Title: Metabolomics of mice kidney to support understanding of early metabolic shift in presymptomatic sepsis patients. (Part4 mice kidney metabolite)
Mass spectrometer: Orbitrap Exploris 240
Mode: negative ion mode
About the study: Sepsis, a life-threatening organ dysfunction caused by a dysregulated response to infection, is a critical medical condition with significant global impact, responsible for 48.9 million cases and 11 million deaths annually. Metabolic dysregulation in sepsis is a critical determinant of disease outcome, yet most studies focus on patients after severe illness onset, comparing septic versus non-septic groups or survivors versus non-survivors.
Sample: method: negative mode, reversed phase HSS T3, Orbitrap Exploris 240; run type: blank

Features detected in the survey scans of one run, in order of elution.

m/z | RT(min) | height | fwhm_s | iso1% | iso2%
187.904 | 14.18 | 4.5e4 | 12 | - | -
178.961 | 14.18 | 3.8e4 | 7 | - | -
292.883 | 14.18 | 3.8e4 | 16 | - | -
230.905 | 14.18 | 3.3e4 | 12 | - | -
374.132 | 14.18 | 3.3e4 | 16 | - | -
136.906 | 14.18 | 3.0e4 | 7 | - | -
526.810 | 14.18 | 3.0e4 | 7 | - | -
355.158 | 14.18 | 2.6e4 | 5 | - | -
270.971 | 14.19 | 3.7e4 | 9 | - | -
349.867 | 14.19 | 3.3e4 | 12 | - | -
266.896 | 14.19 | 2.9e4 | 13 | - | -
209.919 | 14.20 | 3.4e4 | 5 | - | -
210.916 | 14.20 | 2.8e4 | 3 | - | -
257.920 | 14.21 | 4.9e4 | 54 | - | -
624.708 | 14.21 | 3.6e4 | 8 | - | -
154.974 | 14.21 | 3.6e4 | 13 | - | -
306.908 | 14.21 | 3.0e4 | 7 | - | -
173.876 | 14.21 | 2.9e4 | 11 | - | -
588.820 | 14.21 | 2.8e4 | 6 | - | -
624.804 | 14.21 | 2.5e4 | 5 | - | -
141.936 | 14.22 | 3.8e4 | 23 | - | -
216.870 | 14.22 | 3.5e4 | 30 | - | -
204.018 | 14.22 | 3.4e4 | 8 | - | -
426.828 | 14.22 | 3.1e4 | 17 | - | -
289.895 | 14.22 | 3.0e4 | 15 | - | -
462.878 | 14.23 | 5.8e4 | 9 | - | -
309.857 | 14.23 | 4.1e4 | 30 | - | -
149.004 | 14.23 | 3.4e4 | 4 | - | -
121.923 | 14.24 | 4.0e4 | 66 | - | -
206.855 | 14.24 | 3.7e4 | 11 | - | -
290.890 | 14.24 | 3.0e4 | 5 | - | -
188.888 | 14.24 | 3.0e4 | 13 | - | -
218.952 | 14.24 | 2.7e4 | 18 | - | -
657.716 | 14.25 | 4.0e4 | 26 | - | -
517.779 | 14.25 | 3.9e4 | 13 | - | -
197.808 | 14.25 | 3.7e4 | 24 | - | -
157.863 | 14.25 | 3.7e4 | 24 | - | -
324.835 | 14.25 | 3.5e4 | 19 | - | -
488.808 | 14.25 | 2.8e4 | 4 | - | -
181.907 | 14.26 | 3.2e4 | 16 | - | -
538.802 | 14.26 | 2.8e4 | 10 | - | -
131.935 | 14.27 | 4.9e4 | 21 | - | -
202.929 | 14.27 | 4.3e4 | 20 | - | -
176.949 | 14.27 | 4.2e4 | 30 | - | -
604.792 | 14.27 | 4.1e4 | 16 | - | -
266.919 | 14.27 | 3.3e4 | 5 | - | -
146.884 | 14.29 | 4.7e4 | 12 | - | -
191.946 | 14.29 | 3.7e4 | 29 | - | -
474.780 | 14.29 | 2.8e4 | 6 | - | -
624.754 | 14.29 | 2.7e4 | 7 | - | -
191.843 | 14.30 | 3.2e4 | 26 | - | -
455.786 | 14.30 | 2.9e4 | 11 | - | -
673.742 | 14.31 | 5.0e4 | 81 | - | -
159.947 | 14.31 | 4.3e4 | 3 | - | -
294.880 | 14.31 | 3.8e4 | 10 | - | -
251.938 | 14.31 | 3.6e4 | 12 | - | -
261.881 | 14.32 | 2.8e4 | 14 | - | -
189.858 | 14.32 | 2.7e4 | 4 | - | -
186.853 | 14.33 | 4.2e4 | 29 | - | -
520.911 | 14.33 | 3.7e4 | 5 | - | -
191.936 | 14.33 | 3.1e4 | 5 | - | -
327.906 | 14.33 | 3.0e4 | 6 | - | -
325.907 | 14.34 | 3.7e4 | 18 | - | -
305.860 | 14.34 | 3.7e4 | 6 | - | -
246.908 | 14.34 | 3.6e4 | 4 | - | -
160.893 | 14.34 | 3.5e4 | 10 | - | -
154.974 | 14.34 | 3.0e4 | 5 | - | -
426.103 | 14.34 | 2.9e4 | 5 | - | -
136.872 | 14.35 | 3.7e4 | 7 | - | -
544.819 | 14.36 | 4.5e4 | 20 | - | -
461.216 | 14.36 | 4.3e4 | 13 | - | -
302.874 | 14.36 | 3.8e4 | 22 | - | -
644.850 | 14.36 | 3.7e4 | 11 | - | -
159.878 | 14.36 | 2.8e4 | 4 | - | -
297.864 | 14.37 | 1.3e5 | 4 | - | -
262.858 | 14.37 | 1.2e5 | 5 | - | -
406.862 | 14.37 | 1.2e5 | 3 | - | -
174.926 | 14.37 | 1.0e5 | 10 | - | -
597.790 | 14.37 | 8.7e4 | 6 | - | -
227.796 | 14.37 | 8.6e4 | 7 | - | -
116.921 | 14.37 | 7.8e4 | 14 | - | -
219.833 | 14.37 | 7.0e4 | 6 | - | -
175.962 | 14.37 | 6.7e4 | 5 | - | -
336.879 | 14.37 | 6.0e4 | 12 | - | -
231.871 | 14.37 | 5.3e4 | 22 | - | -
418.846 | 14.37 | 5.1e4 | 41 | - | -
365.884 | 14.37 | 4.4e4 | 63 | - | -
158.901 | 14.37 | 4.2e4 | 13 | - | -
201.957 | 14.37 | 4.1e4 | 7 | - | -
340.203 | 14.37 | 4.1e4 | 7 | - | -
99.962 | 14.37 | 3.8e4 | 35 | - | -
463.890 | 14.37 | 3.6e4 | 12 | - | -
236.920 | 14.37 | 2.8e4 | 10 | - | -
155.897 | 14.37 | 2.6e4 | 5 | - | -
358.841 | 14.38 | 4.7e4 | 17 | - | -
162.934 | 14.38 | 4.2e4 | 39 | - | -
518.831 | 14.38 | 3.8e4 | 36 | - | -
136.906 | 14.38 | 3.3e4 | 18 | - | -
519.778 | 14.38 | 2.9e4 | 20 | - | -
452.181 | 14.39 | 4.3e4 | 9 | - | -
